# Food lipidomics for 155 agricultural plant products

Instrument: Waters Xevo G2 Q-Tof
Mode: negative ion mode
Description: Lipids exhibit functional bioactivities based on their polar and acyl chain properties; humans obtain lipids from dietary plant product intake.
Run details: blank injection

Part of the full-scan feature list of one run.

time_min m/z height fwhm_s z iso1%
5.24 299.867 2.3e2 3 - -
5.24 150.065 2.2e2 2 - -
5.24 134.864 1.4e2 1 - -
5.24 937.529 2.5e2 1 - -
5.24 216.909 3.8e2 4 - -
5.24 139.053 1.7e2 2 - -
5.25 144.881 4.9e2 6 - -
5.25 793.418 2.5e2 2 - -
5.26 322.717 3.8e2 3 - -
5.26 121.038 2.0e2 2 - -
5.26 186.856 1.4e2 2 - -
5.27 255.819 4.6e2 3 - -
5.27 187.862 3.2e2 3 - -
5.27 139.008 2.1e2 2 - -
5.27 263.887 3.0e2 1 - -
5.28 695.462 4.0e2 7 - -
5.28 297.863 1.8e2 4 - -
5.28 226.894 1.2e2 4 - -
5.28 187.858 2.8e2 1 - -
5.28 144.884 3.0e2 2 - -
5.28 137.003 2.5e2 2 - -
5.28 134.035 1.5e2 4 - -
5.29 324.711 2.3e2 2 - -
5.29 142.881 2.9e2 9 - -
5.30 669.447 4.1e2 3 - -
5.30 670.455 3.1e2 4 - -
5.30 216.905 3.0e2 1 - -
5.30 181.936 2.4e2 2 - -
5.30 672.458 1.9e2 3 - -
5.31 137.008 2.7e2 4 - -
5.31 189.856 2.4e2 2 - -
5.31 698.494 2.2e2 3 - -
5.31 164.835 3.6e2 2 - -
5.32 174.951 2.3e2 2 - -
5.33 693.437 2.0e2 2 - -
5.33 106.043 3.5e2 3 - -
5.33 134.864 1.3e2 2 - -
5.34 160.843 3.9e2 2 - -
5.34 124.051 2.0e2 2 - -
5.35 320.714 4.3e2 2 - -
